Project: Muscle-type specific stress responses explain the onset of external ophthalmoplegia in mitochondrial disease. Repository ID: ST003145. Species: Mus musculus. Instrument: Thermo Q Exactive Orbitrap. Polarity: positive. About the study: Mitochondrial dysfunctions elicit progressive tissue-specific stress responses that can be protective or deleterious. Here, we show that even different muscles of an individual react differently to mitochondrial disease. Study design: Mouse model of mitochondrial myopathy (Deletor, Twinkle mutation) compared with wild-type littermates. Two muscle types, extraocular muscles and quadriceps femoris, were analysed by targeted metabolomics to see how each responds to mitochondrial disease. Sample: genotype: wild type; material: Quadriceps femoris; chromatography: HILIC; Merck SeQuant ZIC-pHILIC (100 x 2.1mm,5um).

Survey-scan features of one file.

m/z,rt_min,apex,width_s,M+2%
114.066,12.14,4.3e6,21,-
350.156,12.14,3.5e6,11,2
156.077,12.22,6.3e6,25,-
176.165,12.38,2.6e7,14,-
114.066,12.38,3.2e6,17,-
118.086,12.38,2.9e6,46,-
83.060,12.38,2.8e6,30,-
126.103,12.50,4.4e6,7,-
114.066,12.50,2.9e6,10,-
74.096,12.52,7.7e6,12,-
156.077,12.59,4.0e6,7,-
126.103,12.61,6.6e6,14,-
338.030,12.65,5.8e6,10,4
74.096,12.73,7.9e6,12,-
132.077,12.85,3.5e6,12,-
74.096,13.05,8.3e6,16,-
118.086,13.17,3.2e6,21,-
74.096,13.27,1.0e7,14,-
203.150,13.27,4.2e6,13,-
105.110,13.49,2.8e6,5,-
74.096,13.53,1.3e7,31,-
62.060,13.55,4.3e6,7,-
171.113,13.57,3.2e6,18,-
104.107,13.63,2.4e8,7,-
104.104,13.67,3.4e6,13,-
104.110,13.67,2.8e6,11,-
189.160,13.69,1.4e7,15,-
62.060,13.69,6.0e6,9,-
105.110,13.71,1.8e7,13,-
62.060,13.78,3.4e6,6,-
114.066,13.80,3.6e6,15,-
105.110,13.88,5.0e6,5,-
179.128,13.90,3.9e7,7,-
357.249,13.90,3.2e7,15,2
133.097,13.96,4.1e6,13,1
74.096,13.98,9.3e6,9,-
114.066,13.98,3.1e6,11,-
104.107,14.04,1.1e7,7,-
74.096,14.18,9.0e6,14,-
74.096,14.28,8.5e6,13,-
74.096,14.66,1.0e7,22,-
112.087,14.66,2.9e6,10,-
132.102,14.88,2.9e6,14,-
246.181,14.95,6.1e7,12,1
74.096,14.95,1.1e7,18,-
112.087,14.97,1.1e7,24,-
118.086,14.97,3.6e6,123,-
114.066,14.97,3.2e6,34,-
147.113,15.05,3.0e7,15,-
130.086,15.09,1.0e7,17,-
74.096,15.27,7.3e6,6,-
74.096,15.33,1.0e7,7,-
112.087,15.33,7.4e6,34,-
114.066,15.33,3.4e6,21,-
74.097,15.41,7.8e6,5,-
74.096,15.59,9.8e6,12,-
114.066,15.59,3.0e6,24,-
175.119,15.65,9.8e7,13,-
74.096,16.02,9.5e6,5,-
74.097,16.14,1.0e7,5,-
74.096,16.18,9.0e6,7,-
74.097,16.40,6.7e6,7,-
74.096,16.60,1.0e7,14,-
114.066,16.62,3.0e6,26,-
74.096,16.72,9.9e6,8,-
74.096,16.88,1.0e7,13,-
114.066,17.00,2.8e6,17,-
118.086,17.00,2.7e6,26,-
74.096,17.08,8.8e6,5,-
74.096,17.20,1.1e7,16,-
118.086,17.20,2.9e6,31,-
114.066,17.20,2.9e6,13,-
74.097,17.42,9.8e6,7,-
74.096,17.68,9.9e6,8,-
74.096,17.84,1.0e7,11,-
74.096,18.08,8.9e6,10,-
74.097,18.16,1.0e7,5,-
74.096,18.24,9.9e6,13,-
74.096,18.38,1.0e7,5,-
74.096,18.46,1.1e7,10,-
74.096,18.56,9.5e6,10,-
74.096,18.87,1.2e7,20,-
114.066,18.87,3.0e6,16,-
114.066,19.01,3.3e6,8,-
118.086,19.01,3.2e6,80,-
194.085,19.23,2.9e6,181,-
74.096,19.27,1.0e7,8,-
74.096,19.35,1.3e7,7,-
114.066,19.45,2.9e6,7,-
74.096,19.59,7.8e6,5,-
74.096,19.73,8.7e6,6,-
74.096,19.85,1.2e7,14,-
114.066,19.85,3.8e6,12,-
118.086,19.85,3.2e6,12,-
74.096,20.19,9.6e6,8,-
59.061,20.19,4.8e6,8,-
114.066,20.19,2.7e6,22,-
59.061,20.31,7.1e6,4,-
59.061,20.37,9.5e6,6,-
74.096,20.43,1.2e7,6,-
59.061,20.45,1.2e7,5,-
74.096,20.55,1.1e7,13,-
59.061,20.57,1.4e7,12,-
74.097,20.67,6.0e6,8,-
59.061,20.73,9.5e6,6,-
59.061,20.77,1.1e7,14,-
114.066,20.85,2.7e6,37,-
59.061,20.87,7.5e6,5,-
59.061,20.91,7.5e6,26,-
74.096,20.95,4.5e6,8,-
74.097,21.03,3.0e6,7,-
83.060,21.11,3.2e6,16,-
83.060,21.15,2.8e6,6,-
83.060,21.25,2.8e6,6,-
83.060,21.29,3.1e6,5,-
74.096,21.35,3.5e6,12,-
59.061,21.39,3.9e6,13,-
83.060,21.75,4.4e6,22,-
83.060,21.79,3.0e6,6,-
74.096,21.81,3.5e6,11,-
74.097,22.06,2.8e6,8,-
74.096,22.24,3.3e6,23,-
74.096,22.48,2.9e6,16,-
83.060,22.62,2.9e6,6,-
83.060,23.19,3.0e6,10,-
74.096,23.45,3.0e6,22,-
74.096,23.59,2.7e6,10,-
83.060,23.71,3.0e6,7,-
